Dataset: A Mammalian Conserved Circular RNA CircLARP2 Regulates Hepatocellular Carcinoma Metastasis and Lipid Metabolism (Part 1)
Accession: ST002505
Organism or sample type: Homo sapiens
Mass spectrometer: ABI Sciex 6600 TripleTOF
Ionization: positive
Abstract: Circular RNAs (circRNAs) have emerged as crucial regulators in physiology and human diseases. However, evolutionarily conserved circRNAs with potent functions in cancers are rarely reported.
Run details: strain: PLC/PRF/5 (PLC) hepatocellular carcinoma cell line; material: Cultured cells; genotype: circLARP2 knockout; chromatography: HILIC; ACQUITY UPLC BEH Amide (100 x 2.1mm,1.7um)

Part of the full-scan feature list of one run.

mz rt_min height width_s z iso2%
377.063 4.23 1.3e5 4 1 20
546.112 4.23 5.2e4 4 1 27
840.044 4.23 3.5e4 4 1 51
742.065 4.23 2.3e4 4 1 43
208.013 4.25 7.1e5 6 1 12
768.970 4.25 7.6e4 4 1 54
670.994 4.25 5.9e4 4 1 48
573.015 4.25 3.3e4 5 1 35
403.967 4.26 3.5e5 6 1 26
305.990 4.26 3.2e5 7 1 18
697.896 4.27 2.1e5 6 1 50
599.919 4.27 1.8e5 6 1 40
501.942 4.27 5.6e4 6 1 37
701.891 4.28 2.6e4 6 1 13
795.871 4.29 2.1e4 7 1 58
432.865 4.31 7.7e4 7 1 16
724.798 4.31 7.1e4 5 1 60
920.748 4.31 3.5e4 7 1 74
234.916 4.32 2.7e6 6 1 18
332.893 4.32 1.5e6 6 1 24
136.939 4.32 9.3e5 7 1 14
626.825 4.32 9.3e5 5 1 47
528.847 4.32 8.3e5 5 1 40
430.870 4.32 2.3e5 6 - -
630.819 4.32 8.2e4 5 1 15
532.842 4.32 5.2e4 6 - -
822.774 4.32 5.0e4 5 1 76
336.888 4.32 3.6e4 7 1 -
238.913 4.32 3.3e4 7 - -
920.755 4.33 3.0e4 5 1 86
176.874 4.37 2.7e4 14 - -
768.966 4.37 2.1e4 3 - -
475.039 4.38 8.2e4 3 1 26
377.062 4.39 1.0e5 3 1 23
546.112 4.39 9.4e4 3 1 30
156.041 4.41 1.3e6 6 1 6
273.121 4.41 1.0e6 5 1 6
189.134 4.41 2.7e4 9 1 -
118.086 4.43 4.9e5 6 1 4
86.096 4.43 3.6e5 7 1 -
306.212 4.43 9.7e4 7 1 2
132.101 4.44 3.1e5 7 1 1
257.147 4.44 5.4e4 5 1 -
278.064 4.48 9.1e4 7 1 -
218.137 4.51 1.5e6 5 1 -
296.028 4.51 2.6e4 7 - -
138.054 4.51 2.4e4 7 1 -
186.075 4.51 2.2e4 7 1 -
220.117 4.52 2.4e5 7 1 2
258.072 4.52 1.7e5 8 1 -
159.064 4.52 3.6e4 5 1 -
256.092 4.52 3.2e4 5 1 -
242.099 4.54 6.4e4 5 1 -
204.085 4.54 3.3e4 7 - -
244.078 4.55 3.2e4 9 1 -
260.052 4.56 1.4e5 10 - -
133.031 4.58 1.2e5 9 - -
150.057 4.59 1.5e5 8 1 5
104.052 4.59 3.6e4 9 - -
137.070 4.65 1.1e6 11 1 -
120.101 4.65 5.0e4 11 - -
162.075 4.71 2.5e5 5 1 1
130.049 4.71 8.7e4 6 1 -
116.070 4.71 6.7e4 6 1 -
145.049 4.71 3.5e4 5 1 -
84.044 4.72 5.1e4 5 1 -
222.013 4.73 3.8e4 6 1 10
437.009 4.75 5.7e4 3 - -
237.988 4.77 3.5e5 4 1 12
534.987 4.77 3.4e4 3 - -
225.969 4.77 3.3e4 5 1 19
433.941 4.78 7.4e4 3 - -
335.963 4.78 7.2e4 4 1 22
176.875 4.78 5.8e4 5 - -
629.892 4.78 3.5e4 3 1 49
316.917 4.78 2.5e4 5 1 26
218.941 4.78 2.3e4 7 - -
435.938 4.78 2.2e4 4 1 15
727.869 4.79 3.7e4 4 1 52
430.870 4.83 2.4e5 8 1 32
630.819 4.83 7.7e4 8 1 18
724.797 4.83 7.5e4 8 1 61
822.776 4.83 5.7e4 7 1 64
532.842 4.83 5.7e4 8 - -
920.750 4.83 3.0e4 7 1 93
238.912 4.83 3.0e4 10 1 4
234.916 4.85 2.5e6 9 1 17
332.893 4.85 1.5e6 9 1 24
136.939 4.85 9.4e5 11 1 13
626.824 4.85 9.4e5 8 1 47
528.846 4.85 8.4e5 8 1 40
336.889 4.85 3.7e4 9 - -
589.876 4.88 6.6e4 7 1 51
687.868 4.88 4.1e4 5 1 -
491.899 4.88 2.8e4 6 1 43
683.880 4.89 1.8e5 6 1 50
589.882 4.89 6.7e4 6 1 50
487.926 4.89 4.5e4 7 1 48
355.968 4.89 2.6e4 6 - -
393.923 4.89 2.6e4 6 - -
